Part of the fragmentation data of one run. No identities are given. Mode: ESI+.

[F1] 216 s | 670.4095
{"x": [80.0544,87.0470,89.0607,124.0798,133.0864,155.0970,164.1027,177.1134,199.1283,205.1227,221.1386,243.1607,265.1560,311.2046,469.2530,502.4543,516.3195,538.3402,622.0464,660.3883,667.9094,668.3339], "int": [0.16,0.19,0.46,0.18,0.49,0.36,0.10,1.00,0.33,0.10,0.32,0.19,0.14,0.15,0.15,0.10,0.12,0.11,0.11,0.12,0.20,0.14]}

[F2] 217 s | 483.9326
{"x": [89.0584,133.0864,166.0910,188.1005,207.0596,210.1270,232.1339,265.1453,464.2977,481.9260,482.2631,483.9325], "int": [0.06,0.04,0.08,0.05,0.03,0.03,0.06,0.06,0.03,0.69,0.51,1.00]}

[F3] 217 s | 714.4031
{"x": [133.0876,144.0757,195.0961,251.0790,314.9570,410.3615,427.0008,429.0372,445.2268,470.9611,511.4405,617.9770,631.2902,659.3912,703.4122,703.9233,711.0625,711.4012,711.9215,712.1520,712.4257,714.4009], "int": [0.02,0.04,0.02,0.02,0.03,0.02,0.02,0.02,0.02,0.02,0.02,0.02,0.02,0.02,0.03,0.02,0.02,0.02,0.15,0.03,0.10,1.00]}

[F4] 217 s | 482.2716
{"x": [89.0585,117.0934,133.0833,137.0622,144.0735,166.0915,177.1162,188.1062,219.1136,221.1162,232.1353,233.0696,240.1131,251.0849,254.1430,276.1591,280.8314,307.6673,309.1647,347.1364,450.2269,453.9044], "int": [1.00,0.20,0.45,0.22,0.50,0.42,0.36,0.38,0.20,0.18,0.19,0.19,0.25,0.25,0.28,0.23,0.20,0.23,0.18,0.19,0.19,0.18]}

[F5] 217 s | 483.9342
{"x": [89.0588,133.0860,144.0774,166.0890,168.1046,175.0999,177.1089,181.0395,188.1057,207.0542,210.1154,221.1370,232.1273,233.0709,254.1413,262.1226,265.1362,283.1768,481.2874,481.9259,482.2622,483.9341], "int": [0.17,0.13,0.08,0.08,0.03,0.04,0.08,0.03,0.05,0.03,0.08,0.08,0.03,0.03,0.04,0.03,0.04,0.05,0.05,0.53,0.41,1.00]}

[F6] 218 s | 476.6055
{"x": [80.0546,87.0409,89.0595,102.0690,124.0812,131.0747,133.0869,134.0910,144.0770,152.0589,155.0944,161.0632,166.0894,177.1145,188.1054,199.1237,219.1097,221.1212,243.1540,254.1421,262.1306,283.1735], "int": [0.16,0.11,0.95,0.13,0.12,0.16,1.00,0.17,0.37,0.15,0.15,0.13,0.34,0.29,0.20,0.14,0.14,0.15,0.18,0.21,0.13,0.17]}

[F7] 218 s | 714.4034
{"x": [89.0606,130.9830,133.0859,155.0967,157.0954,177.1127,188.1043,199.1310,221.1359,237.1326,287.1528,314.1315,353.2265,459.2650,579.9131,621.6287,630.9464,703.3904,711.9188,712.0484,712.4311,714.4034], "int": [0.08,0.05,0.20,0.09,0.07,0.25,0.05,0.05,0.16,0.05,0.05,0.04,0.05,0.05,0.04,0.05,0.07,0.05,0.26,0.05,0.14,1.00]}

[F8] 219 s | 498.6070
{"x": [89.0587,133.0827,144.0765,166.0892,175.0947,177.1105,188.1020,189.1049,202.9994,210.1153,232.1342,233.0641,251.0818,476.9512,491.9440,496.5988,496.8752,496.9371,498.6088], "int": [0.09,0.09,0.07,0.08,0.03,0.03,0.06,0.05,0.02,0.05,0.03,0.03,0.03,0.04,0.04,0.44,0.03,0.23,1.00]}

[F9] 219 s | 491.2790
{"x": [89.0586,133.0847,144.0781,166.0909,175.0907,177.1136,188.1051,196.0921,199.0967,207.0588,210.1176,219.1147,221.1377,232.1303,235.7923,240.1140,254.1394,255.1454,271.1334,276.1569,283.1794,475.2471], "int": [1.00,0.82,0.44,0.70,0.18,0.70,0.63,0.23,0.13,0.14,0.28,0.22,0.12,0.27,0.16,0.17,0.15,0.16,0.16,0.12,0.18,0.13]}

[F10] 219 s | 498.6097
{"x": [89.0584,124.0823,131.0730,133.0858,144.0779,155.0986,166.0939,168.1111,177.1128,188.1035,210.1143,219.1217,221.1364,232.1288,239.1486,240.1209,251.0832,254.1420,276.1577,496.5983,496.9400,498.6084], "int": [0.31,0.12,0.04,0.32,0.04,0.07,0.09,0.04,0.14,0.12,0.05,0.03,0.07,0.09,0.04,0.04,0.05,0.08,0.05,0.37,0.23,1.00]}

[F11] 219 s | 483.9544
{"x": [80.0535,89.0594,90.0615,102.0647,124.0813,133.0860,144.0780,146.0924,155.0980,166.0911,177.1139,178.1120,188.1060,199.1229,210.1160,254.1434,305.1617,393.2216,415.2591,423.0074,437.0924,481.8360], "int": [0.34,0.77,0.09,0.15,0.18,1.00,0.25,0.13,0.21,0.28,0.47,0.14,0.19,0.13,0.10,0.15,0.08,0.10,0.09,0.09,0.07,0.07]}

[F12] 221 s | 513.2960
{"x": [80.0534,87.0414,89.0588,90.0630,102.0667,124.0811,133.0850,144.0773,155.0988,166.0897,168.1089,175.0949,177.1127,188.1044,199.1301,210.1197,221.1390,232.1309,254.1445,481.2648,511.2818,511.6099], "int": [0.16,0.12,1.00,0.10,0.15,0.13,0.76,0.20,0.24,0.43,0.11,0.11,0.50,0.31,0.11,0.14,0.45,0.20,0.12,0.10,0.56,0.53]}

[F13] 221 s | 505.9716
{"x": [80.0538,87.0422,89.0587,90.0635,102.0669,111.0711,124.0806,131.0698,133.0856,146.0945,155.0988,156.1047,166.0879,168.1028,175.0877,177.1131,188.0987,199.1271,221.1415,232.1278], "int": [0.15,0.15,1.00,0.08,0.23,0.07,0.27,0.07,0.87,0.20,0.26,0.04,0.14,0.06,0.04,0.54,0.06,0.15,0.18,0.06]}

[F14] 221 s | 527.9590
{"x": [89.0591,133.0860,144.0752,166.0917,177.1139,188.1083,189.0463,199.0979,210.1201,232.1299,240.1164,257.8028,265.1511,339.1911,511.9489,516.6079,520.9664,521.2958,525.9523,526.2269,526.2868,527.9612], "int": [0.05,0.08,0.04,0.16,0.07,0.08,0.03,0.03,0.05,0.08,0.04,0.03,0.03,0.03,0.03,0.03,0.03,0.03,0.49,0.04,0.32,1.00]}

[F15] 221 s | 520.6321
{"x": [89.0597,102.0697,126.0414,133.0852,144.0797,166.0910,175.0853,177.1120,188.1072,199.1283,210.1191,221.1210,232.1260,233.7880,235.7930,249.1188,251.0785,254.1432,265.1588,358.1753,518.6106,518.9527], "int": [1.00,0.09,0.13,0.76,0.47,0.49,0.10,0.39,0.46,0.08,0.36,0.20,0.14,0.09,0.09,0.09,0.10,0.09,0.09,0.10,0.08,0.10]}

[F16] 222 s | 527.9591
{"x": [89.0593,102.0662,124.0776,133.0859,144.0783,146.0952,155.1014,166.0902,177.1084,188.1046,191.7678,207.0499,210.1195,221.1383,232.1265,235.7931,243.1512,254.1444,262.1281,525.9537,526.2942,527.9585], "int": [0.27,0.07,0.05,0.26,0.11,0.09,0.05,0.21,0.12,0.26,0.06,0.06,0.08,0.05,0.16,0.06,0.09,0.10,0.05,0.57,0.47,1.00]}

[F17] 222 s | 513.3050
{"x": [80.0539,87.0462,89.0585,102.0677,124.0803,131.0701,133.0851,144.0792,146.0958,166.0936,168.1098,175.1041,177.1110,178.1132,188.1034,210.1154,221.1382,232.1315,254.1432,265.1660,511.2834,511.6125], "int": [0.17,0.08,1.00,0.19,0.17,0.07,0.60,0.21,0.12,0.50,0.22,0.07,0.60,0.09,0.38,0.14,0.20,0.15,0.07,0.10,0.20,0.11]}

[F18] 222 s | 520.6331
{"x": [80.0551,87.0426,89.0592,102.0671,117.0907,124.0823,133.0860,137.0637,144.0802,146.0956,155.0996,166.0902,168.1074,174.0705,177.1131,188.1038,199.1257,210.1159,221.1341,243.1579,251.0758,265.1498], "int": [0.09,0.18,1.00,0.17,0.06,0.34,0.87,0.08,0.10,0.10,0.28,0.14,0.09,0.08,0.58,0.13,0.24,0.10,0.14,0.10,0.06,0.06]}

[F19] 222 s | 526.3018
{"x": [80.0544,89.0587,90.0601,102.0681,124.0797,131.0687,133.0861,144.0776,146.0924,155.0985,166.0907,168.1073,177.1119,188.1043,199.1257,210.1180,221.1372,232.1311,251.0822,254.1406,321.1176,416.2277], "int": [0.21,1.00,0.10,0.25,0.15,0.11,0.92,0.68,0.40,0.31,0.41,0.15,0.80,0.72,0.15,0.18,0.39,0.27,0.13,0.10,0.10,0.11]}

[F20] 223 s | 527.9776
{"x": [80.0548,89.0587,102.0667,124.0811,133.0863,134.0877,144.0771,146.0957,155.0988,166.0906,177.1104,178.1133,188.1049,190.1236,199.1207,210.1176,221.1403,232.1301,243.1497,254.1440,525.9529,526.2903], "int": [0.10,1.00,0.09,0.13,0.94,0.09,0.33,0.07,0.11,0.31,0.53,0.07,0.27,0.10,0.11,0.11,0.15,0.18,0.09,0.15,0.29,0.16]}

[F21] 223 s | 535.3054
{"x": [80.0527,87.0448,89.0583,124.0791,133.0856,137.0677,144.0776,166.0924,175.0958,177.1128,188.1020,210.1163,221.1218,232.1299,233.7882,235.7861,243.1479,265.1662,265.8201,280.1617,283.1803,393.2001], "int": [0.10,0.11,1.00,0.09,0.55,0.09,0.24,0.54,0.08,0.37,0.54,0.37,0.30,0.16,0.09,0.19,0.09,0.10,0.14,0.11,0.08,0.08]}

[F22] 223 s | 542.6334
{"x": [89.0586,133.0659,133.0862,155.0984,166.0925,177.1120,188.1025,210.1147,221.1335,232.1278,233.0695,240.7459,276.1569,277.0956,279.8222,322.2040,533.9880,535.3091,535.6306,540.6295,540.9620,542.6359], "int": [0.22,0.03,0.11,0.04,0.04,0.09,0.09,0.03,0.04,0.05,0.03,0.03,0.02,0.02,0.04,0.02,0.04,0.02,0.03,0.30,0.47,1.00]}

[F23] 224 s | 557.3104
{"x": [89.0584,133.0864,144.0736,166.0890,177.1110,188.1012,207.0530,210.1151,221.1163,251.0839,254.1414,276.1522,277.0970,278.0972,298.1598,532.0135,548.9771,549.9812,550.3081,555.3047,555.6392,557.3094], "int": [0.16,0.10,0.08,0.07,0.10,0.05,0.03,0.05,0.03,0.03,0.03,0.03,0.03,0.03,0.03,0.03,0.03,0.06,0.04,0.50,0.38,1.00]}

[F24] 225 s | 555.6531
{"x": [80.0545,89.0592,90.0627,122.0621,124.0815,133.0858,144.0769,146.0947,155.0979,166.0896,177.1108,178.1151,188.1040,199.1251,210.1179,221.1375,232.1308,243.1222,254.1428,265.1652,550.3087,553.9736], "int": [0.22,1.00,0.12,0.07,0.24,0.93,0.29,0.13,0.08,0.30,0.79,0.13,0.24,0.19,0.28,0.24,0.21,0.10,0.20,0.14,0.08,0.07]}

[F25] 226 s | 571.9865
{"x": [89.0579,133.0849,144.0771,166.0885,177.1103,188.1017,191.7713,210.1166,221.1316,233.0730,251.0819,254.1431,265.1514,277.0982,279.8228,280.1536,283.1731,284.1375,564.6496,569.9803,570.3152,571.9836], "int": [0.06,0.15,0.08,0.07,0.04,0.04,0.03,0.07,0.03,0.03,0.06,0.05,0.04,0.04,0.05,0.03,0.03,0.03,0.03,0.28,0.30,1.00]}

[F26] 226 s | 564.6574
{"x": [80.0544,87.0419,89.0589,124.0773,133.0853,134.0906,144.0773,146.0955,155.0954,166.0920,168.1060,177.1121,188.1022,210.1099,221.1381,232.1270,235.7948,249.1166,254.1438,265.1437,294.8356,562.9724], "int": [0.09,0.08,0.82,0.18,1.00,0.10,0.39,0.12,0.13,0.16,0.13,0.52,0.43,0.09,0.24,0.22,0.12,0.12,0.12,0.09,0.09,0.10]}

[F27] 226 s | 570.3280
{"x": [80.0555,89.0588,90.0610,102.0662,124.0818,133.0860,144.0763,155.0966,166.0903,177.1116,178.1149,188.1052,210.1180,221.1386,232.1280,235.7905,254.1468,265.1615,279.8239,298.1632,564.6513,564.9970], "int": [0.22,1.00,0.11,0.13,0.26,0.99,0.34,0.14,0.28,0.52,0.21,0.31,0.31,0.43,0.16,0.13,0.18,0.18,0.18,0.12,0.26,0.17]}

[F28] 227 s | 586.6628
{"x": [89.0587,133.0860,144.0764,166.0937,177.1132,188.1021,232.1310,235.7974,243.1568,251.0767,279.8176,283.1667,303.1212,309.8564,321.1217,343.1648,579.3383,579.6630,584.6575,584.8463,584.9905,586.6606], "int": [0.12,0.09,0.03,0.03,0.07,0.12,0.05,0.04,0.03,0.05,0.04,0.03,0.02,0.03,0.07,0.06,0.03,0.07,0.20,0.03,0.27,1.00]}

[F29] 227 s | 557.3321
{"x": [89.0584,102.0669,124.0807,133.0847,144.0777,155.0990,166.0891,168.1085,177.1113,188.1049,199.1294,210.1168,221.1396,232.1301,243.1435,250.7989,298.1716,309.1924,406.7007,437.2436,525.2897,555.3066], "int": [1.00,0.33,0.21,0.89,0.30,0.20,0.24,0.15,0.31,0.46,0.13,0.20,0.21,0.15,0.13,0.13,0.15,0.16,0.15,0.14,0.16,0.16]}

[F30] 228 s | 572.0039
{"x": [89.0602,102.0669,124.0805,133.0854,144.0762,155.0991,166.0902,177.1136,188.1046,199.1254,210.1150,221.1412,232.1287,243.1470,276.1616,279.8258,283.1763,309.1889,320.1909,481.2724,569.9772,570.3152], "int": [1.00,0.12,0.29,0.86,0.20,0.35,0.25,0.38,0.30,0.20,0.10,0.19,0.20,0.10,0.13,0.12,0.16,0.17,0.12,0.10,0.11,0.12]}

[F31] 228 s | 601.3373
{"x": [80.0542,89.0585,102.0664,124.0763,133.0837,137.0633,144.0769,146.0907,155.0998,166.0883,177.1092,188.1065,210.1136,221.1373,235.7943,265.1645,393.2096,594.0009,594.3570,599.3322,599.6690,601.3367], "int": [0.06,0.27,0.04,0.05,0.20,0.04,0.09,0.03,0.04,0.07,0.09,0.08,0.08,0.05,0.04,0.04,0.05,0.04,0.06,0.20,0.19,1.00]}

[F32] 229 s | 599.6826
{"x": [89.0578,124.0792,133.0862,144.0761,146.0940,155.1013,164.1139,166.0896,177.1122,178.1151,188.1029,199.1195,210.1176,221.1084,221.1385,243.1531,254.1480,279.8239,309.1735,594.0206,594.3420,594.6703], "int": [1.00,0.30,0.95,0.32,0.16,0.23,0.13,0.25,0.65,0.12,0.34,0.14,0.35,0.14,0.25,0.15,0.15,0.11,0.11,0.20,0.16,0.12]}

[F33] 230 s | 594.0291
{"x": [87.0405,89.0594,102.0661,111.0729,117.0916,124.0803,133.0848,155.0997,168.1082,175.0960,177.1126,178.1172,190.1198,199.1272,209.1232,212.1343,221.1401,233.7898,243.1529,265.1638,343.1626,591.2996], "int": [0.21,0.81,0.15,0.12,0.12,0.52,1.00,0.26,0.14,0.20,0.68,0.18,0.12,0.20,0.08,0.09,0.25,0.08,0.13,0.15,0.16,0.07]}

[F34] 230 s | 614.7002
{"x": [89.0596,102.0690,117.0909,124.0833,131.0716,133.0849,144.0856,146.0954,155.0997,166.0871,168.1092,175.0944,177.1109,188.1039,199.1228,210.1192,221.1375,232.1311,254.1420,265.1653,276.1449,608.6913], "int": [0.62,0.16,0.11,0.21,0.16,1.00,0.21,0.19,0.24,0.17,0.13,0.11,0.62,0.38,0.20,0.23,0.39,0.32,0.46,0.16,0.10,0.21]}

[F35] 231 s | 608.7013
{"x": [87.0418,89.0588,102.0685,107.0714,124.0800,131.0644,133.0860,134.0919,144.0771,146.0950,155.0987,164.1076,166.0978,168.1043,177.1124,178.1142,180.1017,199.1253,219.1184,221.1365,243.1532,265.1620], "int": [0.11,0.54,0.14,0.08,0.11,0.06,1.00,0.08,0.07,0.13,0.34,0.07,0.06,0.05,0.65,0.07,0.07,0.27,0.07,0.27,0.12,0.16]}

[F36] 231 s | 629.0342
{"x": [89.0598,102.0662,117.0901,124.0817,133.0862,144.0778,155.0949,166.0930,177.0934,177.1123,190.1273,199.1251,221.1405,232.1291,233.0693,251.0804,261.0278,276.1566,279.8436,298.1607,622.4377,624.0201], "int": [1.00,0.11,0.07,0.12,0.86,0.13,0.14,0.33,0.12,0.20,0.12,0.11,0.29,0.19,0.07,0.12,0.07,0.23,0.10,0.07,0.07,0.09]}

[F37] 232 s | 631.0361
{"x": [89.0577,102.0691,133.0837,144.0740,146.0931,155.0989,166.0904,168.1029,177.1116,188.1064,199.1247,210.1190,221.1400,232.1278,254.1380,265.1625,287.1704,301.8465,397.2377,628.6750,629.0280,629.3686], "int": [1.00,0.24,0.97,0.36,0.18,0.21,0.56,0.15,0.75,0.22,0.24,0.31,0.25,0.21,0.17,0.38,0.17,0.15,0.19,0.26,0.30,0.36]}

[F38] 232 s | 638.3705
{"x": [87.0416,89.0594,124.0814,133.0844,146.0952,155.0992,162.1260,168.1094,175.0984,177.1115,188.1021,199.1270,206.7824,210.1175,235.7929,243.1489,254.1406,265.1663,276.1546,279.8203,287.1480,533.5801], "int": [0.39,1.00,0.23,0.52,0.20,0.20,0.12,0.14,0.12,0.95,0.14,0.11,0.10,0.19,0.21,0.23,0.16,0.12,0.13,0.21,0.12,0.17]}

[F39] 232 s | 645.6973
{"x": [87.0437,89.0575,133.0845,144.0738,155.0986,166.0917,168.1102,177.1106,199.1232,210.1159,221.1357,232.1313,239.1486,243.1468,277.1116,320.1948,365.1432,638.0421,643.3562,643.6985,644.0135,645.6909], "int": [0.19,0.50,0.38,0.12,0.13,0.16,0.11,0.34,0.12,0.16,0.12,0.28,0.08,0.08,0.07,0.08,0.08,0.20,0.49,0.34,0.63,1.00]}

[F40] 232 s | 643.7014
{"x": [89.0597,111.0716,133.0855,144.0776,166.0888,177.1109,178.1131,188.1016,210.1131,221.1372,232.1281,233.1344,250.8029,254.1432,300.1895,375.1890,399.9700,512.5304,614.3323,636.3881,638.0209,643.6962], "int": [1.00,0.20,0.62,0.24,0.37,0.76,0.17,0.20,0.47,0.31,0.15,0.17,0.14,0.30,0.16,0.14,0.13,0.14,0.13,0.15,0.21,0.86]}

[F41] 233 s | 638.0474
{"x": [80.0535,87.0447,89.0572,102.0671,117.0856,124.0789,131.0684,133.0846,144.0765,146.0909,155.0968,166.0932,177.1105,188.1018,199.1250,210.1147,219.1206,221.1359,232.1229,243.1473,265.1606,298.1656], "int": [0.12,0.14,0.67,0.11,0.09,0.18,0.08,1.00,0.09,0.22,0.29,0.12,0.65,0.14,0.41,0.10,0.08,0.44,0.13,0.30,0.22,0.09]}

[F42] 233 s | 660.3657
{"x": [89.0565,133.0829,144.0771,166.0878,177.1116,188.1012,210.1157,221.1314,254.1488,274.1853,309.1615,349.7461,397.2473,487.8503,553.7889,605.6615,653.0387,658.0264,658.3738,658.4476,658.7075,660.3611], "int": [0.19,0.33,0.07,0.15,0.31,0.07,0.17,0.17,0.09,0.08,0.11,0.07,0.10,0.07,0.08,0.07,0.10,0.23,0.37,0.09,0.21,1.00]}

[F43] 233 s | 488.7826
{"x": [80.0525,89.0557,102.0666,120.0801,133.0842,144.0731,146.0953,152.0596,155.0990,157.0881,166.0856,168.1010,175.0851,177.1090,199.1228,206.9289,221.1192,222.1358,232.9455,240.1475,277.0868,486.9995], "int": [0.58,0.98,0.33,0.12,1.00,0.21,0.22,0.22,0.48,0.18,0.36,0.15,0.12,0.45,0.29,0.12,0.15,0.15,0.12,0.15,0.16,0.12]}

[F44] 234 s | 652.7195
{"x": [87.0422,89.0581,102.0678,117.0840,124.0782,131.0690,133.0836,134.0863,146.0922,155.0940,177.1085,199.1230,221.1352,232.1306,239.1426,243.1497,254.1406,265.1614,308.1775,309.1819,320.1863,337.1017], "int": [0.23,0.79,0.38,0.21,0.25,0.37,1.00,0.14,0.52,0.38,0.83,0.73,0.66,0.19,0.12,0.49,0.21,0.30,0.12,0.19,0.11,0.27]}

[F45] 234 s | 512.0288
{"x": [80.0525,89.0596,102.0712,111.0668,133.0834,144.0741,155.0947,166.0890,174.0672,175.0837,188.1040,203.1234,204.7634,210.1134,251.0805,394.6950,490.2404,503.5127,509.2627,510.2748,510.5207,512.0251], "int": [0.08,0.14,0.09,0.12,0.28,0.23,0.09,0.21,0.14,0.14,0.16,0.07,0.08,0.14,0.14,0.08,0.09,0.08,0.14,0.19,0.28,1.00]}

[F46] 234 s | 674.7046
{"x": [89.0600,133.0838,166.0891,177.1084,199.8265,205.0388,210.0724,219.1246,221.1385,231.7601,233.0675,307.8595,327.2907,463.7505,521.2744,588.6370,666.5126,667.6967,672.7023,673.0421,673.0880,674.7072], "int": [0.24,0.49,0.21,0.16,0.11,0.15,0.12,0.11,0.17,0.15,0.14,0.11,0.11,0.11,0.11,0.11,0.13,0.13,0.41,0.38,0.23,1.00]}

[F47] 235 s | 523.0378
{"x": [89.0581,133.0856,144.0753,144.0888,161.0641,168.1115,174.0712,177.1113,188.1042,207.0534,210.1192,218.0925,221.1011,232.1249,251.0847,306.1522,392.0356,423.9801,520.7747,521.2786,521.5300,523.0396], "int": [0.34,0.49,0.24,0.21,0.20,0.23,0.26,0.27,0.32,0.36,0.29,0.23,0.25,0.24,0.19,0.18,0.20,0.18,0.23,0.53,0.32,1.00]}

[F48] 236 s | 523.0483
{"x": [80.0535,89.0575,102.0668,124.0790,133.0866,144.0768,155.0992,166.0921,175.0932,177.1067,190.1222,207.0545,221.1330,222.1393,232.1325,233.7932,251.0795,254.1451,353.2000,521.2833,521.5309,523.0460], "int": [0.44,1.00,0.17,0.46,0.88,0.47,0.37,0.45,0.23,0.24,0.19,0.24,0.25,0.24,0.31,0.20,0.22,0.22,0.18,0.47,0.54,0.63]}

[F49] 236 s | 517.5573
{"x": [80.0537,89.0580,102.0667,111.0734,124.0801,127.0905,128.0084,133.0868,146.0988,166.0868,177.1140,183.1108,188.1074,189.0965,190.1196,207.0536,210.1122,221.1372,243.1522,265.1647,326.1910,364.0106], "int": [0.15,0.57,0.20,0.07,0.16,0.09,0.08,1.00,0.08,0.14,0.23,0.07,0.13,0.10,0.15,0.16,0.16,0.17,0.14,0.10,0.08,0.09]}

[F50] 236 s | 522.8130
{"x": [80.0532,89.0581,90.0635,102.0693,124.0796,133.0862,134.0871,144.0764,146.0936,155.0985,168.1052,177.0898,177.1119,188.1074,189.7707,199.1272,210.1137,221.1405,243.1535,265.1700,283.1800,521.2906], "int": [0.15,0.81,0.07,0.08,0.44,1.00,0.08,0.10,0.35,0.32,0.11,0.10,0.72,0.08,0.12,0.08,0.11,0.12,0.10,0.16,0.10,0.15]}

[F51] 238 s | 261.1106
{"x": [95.0843,99.9835,110.9786,125.0349,129.0677,155.0984,176.0249,186.9248,189.0073,200.1251,205.0378,205.0600,215.0638,219.9649,232.9297,238.9199,239.1227,240.1041,241.9108,247.9282,261.1093], "int": [0.06,0.04,0.06,0.06,0.04,0.06,0.11,0.05,0.05,0.06,0.05,0.05,0.08,0.04,0.06,0.06,0.04,0.06,0.07,0.07,1.00]}

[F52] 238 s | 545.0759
{"x": [80.0536,89.0587,102.0690,124.0833,133.0871,144.0778,146.0959,155.0995,159.0987,168.1064,175.1019,177.1147,199.1261,210.1162,219.1354,221.1384,265.1671,426.7679,488.9399,527.6213,532.5526,536.2846], "int": [0.23,0.91,0.16,0.47,1.00,0.13,0.28,0.46,0.14,0.19,0.26,0.38,0.46,0.09,0.09,0.24,0.19,0.10,0.10,0.09,0.10,0.09]}

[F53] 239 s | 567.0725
{"x": [89.0597,102.0665,124.0772,133.0840,144.0781,146.0919,166.0903,168.1075,177.1134,188.1053,191.7698,210.1147,221.1359,232.1337,235.7963,243.1555,276.1612,533.6143,545.2173,565.3219,565.5522,567.0721], "int": [1.00,0.31,0.20,0.95,0.25,0.33,0.80,0.20,0.92,0.49,0.19,0.22,0.74,0.35,0.18,0.21,0.18,0.15,0.14,0.49,0.26,0.69]}

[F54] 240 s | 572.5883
{"x": [80.0533,88.0463,89.0588,102.0684,124.0808,133.0862,144.0754,146.0956,155.1021,168.1092,177.1116,188.1067,199.1245,210.1200,221.1336,243.1501,292.1487,355.0323,362.8617,481.2620,526.0007,570.7980], "int": [0.20,0.09,0.58,0.26,0.37,1.00,0.08,0.08,0.11,0.14,0.37,0.11,0.17,0.19,0.22,0.09,0.10,0.08,0.10,0.14,0.11,0.08]}

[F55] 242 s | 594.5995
{"x": [80.0550,89.0596,102.0682,124.0809,133.0856,146.0960,155.1007,164.1072,166.0895,177.1119,189.0445,199.1245,210.1177,221.1406,232.1297,243.1482,265.1712,276.1640,279.8212,437.2353,511.1973,583.2908], "int": [0.16,1.00,0.30,0.30,0.88,0.49,0.12,0.23,0.48,0.79,0.11,0.29,0.40,0.24,0.23,0.18,0.21,0.13,0.19,0.19,0.12,0.13]}

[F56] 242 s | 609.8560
{"x": [80.0541,89.0590,102.0695,117.0907,118.9174,131.0576,133.0857,134.0912,144.0792,146.0928,155.1000,161.1346,166.0905,177.1141,178.1166,188.1042,199.1338,210.1169,219.1131,221.1385,243.1514,267.0691], "int": [0.15,1.00,0.12,0.11,0.08,0.11,0.99,0.12,0.20,0.21,0.11,0.08,0.36,0.36,0.10,0.32,0.14,0.15,0.08,0.27,0.40,0.10]}

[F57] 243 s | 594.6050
{"x": [87.0420,89.0579,108.0265,133.0873,146.0928,166.0936,168.1045,177.1131,188.1029,221.1208,221.1447,232.1275,243.1565,265.1731,343.1769,355.3912,368.9153,393.0424,393.2292,460.9679,492.6660,519.6873], "int": [0.16,0.62,0.12,0.39,0.25,0.22,0.16,1.00,0.24,0.11,0.13,0.16,0.31,0.12,0.17,0.13,0.12,0.15,0.15,0.11,0.11,0.12]}

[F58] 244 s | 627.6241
{"x": [87.0434,89.0580,102.0668,117.0935,124.0809,131.0700,133.0854,144.0763,146.0959,166.0874,177.1130,188.1090,199.1230,210.1175,221.1373,232.1280,237.1434,243.1476,254.1400,265.1574,309.1967,624.0385], "int": [0.12,0.96,0.33,0.16,0.14,0.14,1.00,0.24,0.30,0.13,0.66,0.16,0.27,0.20,0.20,0.12,0.14,0.12,0.17,0.16,0.16,0.32]}

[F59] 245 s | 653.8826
{"x": [80.0518,89.0584,102.0669,113.0584,117.0934,133.0852,143.0724,144.0753,146.0956,155.1008,166.0918,168.1059,175.0865,177.1104,188.1003,190.1195,210.1149,221.1418,232.1288,254.1456,337.1014,437.2361], "int": [0.12,0.78,0.12,0.10,0.17,1.00,0.11,0.17,0.21,0.14,0.25,0.16,0.14,0.91,0.11,0.12,0.28,0.31,0.11,0.20,0.13,0.13]}

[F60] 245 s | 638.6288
{"x": [87.0460,89.0571,90.0624,102.0676,117.0928,124.0830,133.0851,134.0920,155.1002,166.0897,177.1141,188.1098,196.0889,199.1257,210.1193,221.1363,254.1520,265.1715,271.1807,276.1592,283.1780,353.2212], "int": [0.21,0.28,0.09,0.25,0.10,0.15,1.00,0.09,0.15,0.22,0.47,0.11,0.10,0.09,0.09,0.15,0.10,0.19,0.10,0.13,0.09,0.09]}

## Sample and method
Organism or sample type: Homo sapiens
MS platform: impact
Preparation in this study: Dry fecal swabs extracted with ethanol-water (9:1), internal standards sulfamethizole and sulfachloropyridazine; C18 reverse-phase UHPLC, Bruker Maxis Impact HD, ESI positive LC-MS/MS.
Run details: extract: ethanol-water (9:1); method: C18 reverse phase, ESI positive, Maxis Impact HD; clinical group: healthy; material: feces; time: day 2
Data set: Malawi Legume Study
